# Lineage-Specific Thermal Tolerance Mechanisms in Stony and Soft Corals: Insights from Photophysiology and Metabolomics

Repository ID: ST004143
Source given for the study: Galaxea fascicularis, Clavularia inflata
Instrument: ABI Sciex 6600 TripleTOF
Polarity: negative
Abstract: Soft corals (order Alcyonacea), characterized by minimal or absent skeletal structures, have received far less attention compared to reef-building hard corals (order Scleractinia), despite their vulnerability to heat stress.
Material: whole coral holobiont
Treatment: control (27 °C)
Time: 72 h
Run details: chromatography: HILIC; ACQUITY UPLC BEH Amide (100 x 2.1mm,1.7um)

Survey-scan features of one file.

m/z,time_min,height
164.035,6.67,6.0e5
99.020,6.68,9.6e6
529.038,6.68,6.0e5
114.934,6.68,5.7e5
106.041,6.69,5.5e6
154.947,6.69,1.8e6
283.029,6.69,1.8e6
628.986,6.69,6.0e5
359.015,6.70,8.0e5
112.015,6.72,3.1e6
749.236,6.72,1.8e6
122.036,6.72,1.5e6
134.047,6.73,6.6e5
116.929,6.75,1.1e7
195.906,6.75,3.6e6
260.954,6.75,1.4e6
117.929,6.75,1.3e6
192.911,6.75,1.2e6
196.904,6.75,1.2e6
282.948,6.75,1.1e6
424.960,6.75,7.1e5
342.957,6.75,6.8e5
272.883,6.77,2.4e6
200.945,6.77,1.8e6
276.931,6.77,7.2e5
110.036,6.78,4.6e6
93.009,6.78,4.4e6
110.000,6.78,7.7e5
115.051,6.79,3.0e6
82.030,6.79,2.7e6
218.905,6.79,1.9e6
336.846,6.79,1.2e6
456.793,6.79,7.4e5
237.883,6.79,6.3e5
259.839,6.80,1.0e7
91.030,6.80,6.8e6
314.864,6.80,6.8e6
236.884,6.80,6.2e6
336.859,6.80,5.7e6
97.959,6.80,5.6e6
434.814,6.80,5.1e6
330.842,6.80,3.7e6
456.811,6.80,3.6e6
178.951,6.80,3.3e6
179.883,6.80,3.0e6
79.957,6.80,2.5e6
450.791,6.80,2.0e6
576.757,6.80,2.0e6
254.894,6.80,1.8e6
554.764,6.80,1.5e6
316.861,6.80,1.3e6
260.839,6.80,1.3e6
261.835,6.80,1.1e6
734.650,6.80,8.5e5
276.918,6.80,7.7e5
838.624,6.80,7.5e5
292.896,6.80,7.1e5
338.854,6.80,6.6e5
254.949,6.80,5.7e5
176.917,6.81,8.0e6
195.927,6.81,3.3e6
118.942,6.81,2.5e6
360.805,6.81,1.2e6
494.756,6.81,9.1e5
257.845,6.81,7.7e5
276.842,6.81,7.2e5
178.913,6.81,6.7e5
358.841,6.82,5.3e6
358.828,6.82,3.7e6
380.823,6.82,2.8e6
620.718,6.82,2.4e6
598.737,6.82,1.6e6
374.806,6.82,1.3e6
636.687,6.82,1.3e6
751.655,6.82,8.5e5
631.704,6.82,8.4e5
614.704,6.82,8.0e5
756.638,6.82,7.6e5
833.610,6.82,7.5e5
164.047,6.82,7.0e5
702.670,6.82,6.9e5
658.669,6.82,6.8e5
898.566,6.82,6.8e5
759.639,6.82,6.1e5
500.774,6.83,9.7e6
158.925,6.83,3.6e6
740.671,6.83,3.3e6
762.648,6.83,3.0e6
784.628,6.83,2.0e6
718.691,6.83,1.9e6
205.000,6.83,1.9e6
882.594,6.83,1.8e6
1024.525,6.83,1.7e6
642.697,6.83,1.6e6
904.576,6.83,1.5e6
893.588,6.83,1.3e6
770.631,6.83,1.2e6
781.621,6.83,1.1e6
901.571,6.83,1.0e6
778.619,6.83,9.8e5
159.938,6.83,9.1e5
926.558,6.83,8.8e5
890.583,6.83,8.2e5
912.563,6.83,8.1e5
713.661,6.83,6.6e5
841.593,6.83,6.6e5
88.988,6.83,6.2e5
920.547,6.83,6.0e5
628.699,6.83,5.7e5
121.041,6.83,5.7e5
260.874,6.84,1.0e7
196.885,6.84,1.0e7
522.758,6.84,3.7e6
316.869,6.84,3.3e6
320.882,6.84,2.1e6
176.934,6.84,1.9e6
175.937,6.84,1.6e6
156.927,6.84,1.3e6
1046.509,6.84,1.2e6
249.877,6.84,1.2e6
773.637,6.84,1.1e6
792.611,6.84,7.4e5
380.810,6.84,7.1e5
78.958,6.84,6.8e5
653.684,6.84,6.7e5
721.645,6.84,6.1e5
664.683,6.84,6.0e5
538.720,6.84,5.7e5
91.030,6.85,7.4e6
87.020,6.85,5.3e6
82.041,6.85,3.9e6
298.859,6.85,3.1e6
402.806,6.85,7.2e5
724.651,6.85,6.6e5
803.602,6.85,5.8e5
252.915,6.87,5.7e6
223.976,6.87,3.1e6
342.864,6.87,2.6e6
282.856,6.87,2.6e6
225.973,6.87,1.1e6
566.706,6.87,7.9e5
254.911,6.87,7.0e5
253.914,6.87,6.8e5
544.736,6.87,6.8e5
240.871,6.89,1.5e6
424.867,6.89,1.4e6
364.859,6.89,1.2e6
238.871,6.89,9.7e5
237.871,6.89,8.4e5
234.872,6.89,7.5e5
440.845,6.89,5.8e5
242.873,6.89,5.7e5
446.862,6.90,5.8e5
116.929,6.91,9.2e6
99.020,6.92,8.7e6
506.871,6.92,6.5e5
87.020,6.95,5.0e6
116.025,6.97,2.4e6
333.059,6.99,5.7e6
112.015,7.00,2.8e6
106.041,7.01,5.2e6
415.146,7.03,5.5e6
177.041,7.04,1.3e6
382.136,7.04,6.5e5
236.990,7.05,8.8e5
112.015,7.09,2.8e6
79.030,7.10,3.0e6
447.035,7.10,9.6e5
300.049,7.13,6.9e5
79.030,7.14,3.0e6
112.015,7.14,2.7e6
463.012,7.15,5.7e5
141.017,7.18,5.4e6
381.009,7.20,6.8e5
87.020,7.22,4.5e6
89.015,7.24,1.6e6
168.015,7.24,9.8e5
112.015,7.25,2.6e6
79.030,7.30,2.7e6
99.020,7.33,8.4e6
141.017,7.33,5.4e6
112.015,7.33,2.6e6
82.030,7.33,2.1e6
91.030,7.35,5.5e6
341.109,7.35,2.2e6
112.015,7.36,2.5e6
83.025,7.40,1.3e7
365.032,7.40,1.1e6
159.043,7.40,5.8e5
79.030,7.41,2.8e6
99.020,7.42,8.6e6
82.030,7.48,2.2e6
486.250,7.50,6.8e5
99.020,7.51,8.4e6
141.017,7.55,5.2e6
79.030,7.55,2.9e6
89.015,7.55,1.5e6
91.030,7.62,5.7e6
99.020,7.63,8.2e6
82.041,7.63,4.0e6
